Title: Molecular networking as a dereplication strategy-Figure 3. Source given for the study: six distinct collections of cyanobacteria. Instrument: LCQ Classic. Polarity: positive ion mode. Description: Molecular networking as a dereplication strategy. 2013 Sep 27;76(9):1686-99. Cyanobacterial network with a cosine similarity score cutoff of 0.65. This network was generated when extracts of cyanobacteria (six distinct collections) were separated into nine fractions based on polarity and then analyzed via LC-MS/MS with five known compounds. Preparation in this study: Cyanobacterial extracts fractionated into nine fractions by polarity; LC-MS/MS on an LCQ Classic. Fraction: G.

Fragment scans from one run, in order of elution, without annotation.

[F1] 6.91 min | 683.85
```text
284.69	47
294.49	53
309.38	42
312.57	40
342.32	105
354.78	173
357.81	44
358.51	407
365.34	42
381.43	262
428.76	999
```

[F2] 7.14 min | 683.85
```text
238.41	58
268.94	42
298.55	66
354.88	55
358.45	562
365.33	43
381.52	164
428.74	999
```

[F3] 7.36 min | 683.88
```text
341.92	49
354.82	178
358.52	492
381.47	251
428.78	999
```

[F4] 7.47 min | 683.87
```text
284.64	67
307.09	42
354.76	45
358.44	465
381.44	308
428.77	999
```

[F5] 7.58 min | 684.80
```text
284.73	74
325.02	41
354.84	128
358.49	700
381.44	271
382.48	95
428.78	999
429.79	149
```

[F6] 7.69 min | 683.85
```text
354.72	119
358.53	422
381.41	265
428.77	999
```

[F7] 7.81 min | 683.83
```text
268.82	46
354.78	77
357.91	200
358.55	297
381.38	284
428.73	999
```

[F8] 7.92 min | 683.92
```text
324.98	48
342.36	56
354.87	162
358.47	451
381.46	296
428.78	999
```

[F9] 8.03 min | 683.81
```text
284.64	91
312.01	44
325.14	64
342.48	44
354.66	126
358.48	565
365.21	43
365.86	53
381.53	377
428.81	999
445.98	60
```

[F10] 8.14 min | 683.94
```text
307.50	47
342.37	64
354.82	127
358.42	414
381.47	238
428.70	999
```

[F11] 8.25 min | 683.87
```text
284.71	54
307.54	93
324.85	52
354.78	156
358.49	417
380.85	95
381.59	211
428.18	64
428.80	999
```

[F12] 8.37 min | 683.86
```text
238.61	40
284.59	75
309.43	40
325.09	83
354.69	118
357.92	113
358.55	406
381.37	308
428.78	999
```

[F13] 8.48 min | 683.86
```text
298.43	64
307.70	41
321.48	60
325.03	68
354.85	131
358.56	520
364.80	101
380.82	59
381.46	215
428.72	999
488.64	40
```

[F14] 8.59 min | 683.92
```text
298.34	64
321.54	44
342.48	46
354.87	164
358.47	500
381.43	275
428.77	999
```

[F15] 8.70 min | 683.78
```text
354.88	120
357.81	46
358.44	479
381.44	379
428.76	999
```

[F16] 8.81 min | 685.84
```text
225.63	48
285.66	88
307.58	69
339.60	56
343.27	113
354.95	147
355.83	72
356.78	53
358.44	337
359.42	365
360.49	208
381.47	367
382.47	300
383.37	153
428.82	614
429.79	999
430.79	628
```

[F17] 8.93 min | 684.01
```text
354.82	137
358.46	367
381.49	248
428.77	999
```

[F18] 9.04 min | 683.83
```text
354.70	76
358.41	355
365.19	49
381.37	281
428.78	999
665.32	44
```

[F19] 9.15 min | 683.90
```text
284.62	56
325.02	56
354.81	102
358.44	524
365.31	73
381.31	152
428.79	999
```

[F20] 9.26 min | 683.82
```text
325.13	41
354.83	127
358.54	586
381.34	373
406.53	46
428.80	999
```

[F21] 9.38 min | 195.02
```text
129.52	42
132.68	54
134.97	41
137.87	999
138.82	127
150.74	61
176.82	44
194.82	121
```

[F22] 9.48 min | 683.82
```text
268.89	59
325.20	67
354.82	101
358.53	363
381.43	343
428.79	999
```

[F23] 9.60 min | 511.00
```text
148.90	137
206.87	296
264.88	999
265.94	111
452.92	156
453.99	42
511.21	55
```

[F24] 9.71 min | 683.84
```text
298.42	49
325.10	49
354.70	95
358.45	435
380.99	75
381.60	248
428.77	999
```

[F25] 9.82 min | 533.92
```text
206.82	169
264.90	373
412.70	100
470.77	999
```

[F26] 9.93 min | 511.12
```text
148.99	104
206.88	303
264.87	999
265.92	90
452.94	215
```

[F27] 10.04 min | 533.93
```text
206.88	187
264.82	427
412.78	121
470.76	999
```

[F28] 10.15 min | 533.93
```text
206.83	185
264.86	472
412.75	97
470.77	999
```

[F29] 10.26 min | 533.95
```text
206.84	174
264.86	436
412.73	104
470.77	999
```

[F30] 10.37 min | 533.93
```text
206.86	156
264.86	385
412.75	94
470.80	999
```

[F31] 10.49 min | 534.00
```text
206.83	210
264.85	406
412.72	81
470.76	999
```

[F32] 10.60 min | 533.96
```text
206.82	180
264.84	307
412.70	55
470.78	999
```

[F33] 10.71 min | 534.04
```text
206.87	185
264.84	463
412.68	112
470.79	999
```

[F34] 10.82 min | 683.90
```text
268.97	48
325.10	80
354.83	115
358.44	411
381.41	417
428.71	999
446.46	44
```

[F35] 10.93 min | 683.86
```text
298.41	79
325.16	45
354.82	122
358.44	615
381.41	454
428.77	999
```

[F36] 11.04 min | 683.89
```text
342.26	67
354.67	157
358.45	451
364.89	67
381.41	518
428.75	999
```

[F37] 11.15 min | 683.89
```text
325.10	49
354.73	107
358.53	567
381.45	203
428.75	999
```

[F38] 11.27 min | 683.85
```text
268.81	49
354.91	139
358.48	373
381.33	339
428.78	999
```

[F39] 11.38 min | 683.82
```text
268.81	55
284.69	66
291.63	46
298.45	48
342.62	48
354.91	87
357.37	54
358.46	639
381.49	450
428.78	999
538.12	48
```

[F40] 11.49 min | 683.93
```text
247.68	45
284.54	50
298.61	61
307.71	44
354.78	179
356.67	42
358.44	506
365.30	93
380.85	64
381.53	436
428.71	999
488.79	49
```

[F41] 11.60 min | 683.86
```text
294.84	41
342.39	59
354.64	127
358.44	334
381.46	279
428.77	999
651.95	41
```

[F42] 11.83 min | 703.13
```text
220.71	338
223.09	121
232.70	149
259.19	196
301.08	117
426.53	142
429.16	120
435.91	116
441.22	122
536.97	184
546.02	119
548.86	133
555.37	128
561.12	120
565.07	158
579.16	116
643.11	120
671.12	999
```

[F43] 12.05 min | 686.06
```text
308.61	93
326.07	53
354.98	98
355.80	132
357.79	107
358.49	433
359.50	121
360.40	239
380.77	73
381.69	106
382.60	205
383.47	150
428.86	203
429.76	333
430.75	999
441.31	66
617.16	67
685.99	66
```

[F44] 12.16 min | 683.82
```text
238.20	46
294.69	45
307.68	55
354.81	135
358.41	360
381.39	430
428.73	999
```

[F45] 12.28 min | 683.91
```text
238.54	88
307.69	69
322.86	41
354.81	234
358.48	363
365.38	83
367.52	53
381.33	286
428.76	999
445.78	47
```

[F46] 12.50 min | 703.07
```text
220.82	600
224.78	184
248.76	247
262.93	157
280.80	999
315.07	457
459.02	529
479.14	316
583.09	190
593.00	260
600.96	284
602.24	190
620.79	285
638.11	272
639.28	349
645.04	411
671.26	170
690.81	251
```

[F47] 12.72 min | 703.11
```text
220.89	999
233.12	195
238.64	699
248.87	183
280.78	442
310.72	238
359.19	391
362.91	433
392.19	348
431.02	192
463.12	368
483.03	813
549.23	475
555.85	323
610.95	222
639.12	183
671.24	881
685.14	394
```

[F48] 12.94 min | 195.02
```text
88.87	101
111.86	47
132.87	197
137.89	999
138.88	51
176.79	94
194.94	160
```

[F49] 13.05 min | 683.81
```text
284.67	65
358.44	390
365.55	40
381.49	304
396.81	46
428.75	999
651.12	96
```

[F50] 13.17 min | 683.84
```text
307.12	51
324.95	63
354.82	43
357.88	94
358.55	460
381.50	343
428.78	999
```

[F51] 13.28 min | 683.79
```text
268.96	77
298.23	45
309.05	69
321.62	56
341.96	50
354.88	283
357.10	50
358.48	462
365.20	73
380.16	47
381.38	377
428.67	999
479.84	51
542.34	43
547.80	121
586.05	55
588.97	63
666.44	44
```

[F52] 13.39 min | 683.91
```text
243.14	84
297.75	42
298.68	46
302.42	68
307.77	101
308.98	74
321.59	63
354.74	316
358.48	728
360.71	50
365.01	88
381.31	499
428.76	999
488.82	63
620.39	78
638.13	60
652.36	79
```

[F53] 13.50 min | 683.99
```text
307.54	50
354.93	252
358.44	380
364.40	45
365.42	46
381.47	304
428.84	999
```

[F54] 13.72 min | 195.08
```text
132.74	112
135.04	125
137.88	999
176.89	52
177.92	67
194.91	107
```

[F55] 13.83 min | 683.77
```text
238.52	44
325.59	76
354.94	214
356.66	107
358.52	418
381.64	196
382.53	61
399.44	46
428.75	999
534.88	53
546.41	72
```

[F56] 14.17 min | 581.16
```text
220.95	54
245.18	51
247.07	68
259.15	43
287.01	57
364.17	65
369.11	55
372.99	119
373.97	42
383.02	64
393.45	48
396.90	69
401.20	64
423.13	117
471.16	57
475.17	68
489.09	999
563.26	281
```

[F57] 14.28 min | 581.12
```text
181.02	66
206.82	103
216.87	56
220.83	117
234.88	52
259.11	102
275.03	60
286.85	52
288.99	62
298.89	115
325.14	51
373.14	68
396.96	95
415.17	51
423.08	199
471.14	63
489.06	999
563.17	335
```

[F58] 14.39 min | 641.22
```text
220.90	184
261.10	88
273.05	86
274.06	92
298.91	97
355.10	93
364.03	89
373.09	109
400.91	106
414.91	85
456.99	91
488.95	117
507.07	201
545.20	110
549.08	999
563.12	757
581.20	337
623.16	872
```

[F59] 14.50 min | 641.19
```text
220.94	81
236.95	57
246.90	61
307.16	59
317.14	54
358.90	64
377.09	117
411.00	58
457.11	63
479.08	71
482.99	100
489.17	59
507.06	69
545.11	94
549.10	999
563.15	420
581.13	221
623.18	824
```

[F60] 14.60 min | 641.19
```text
220.85	160
223.04	84
236.91	64
299.02	62
322.91	53
343.08	66
377.04	126
460.99	67
483.01	88
507.07	70
525.22	70
535.11	65
545.18	112
549.11	999
563.13	359
581.18	287
585.14	89
623.17	719
```
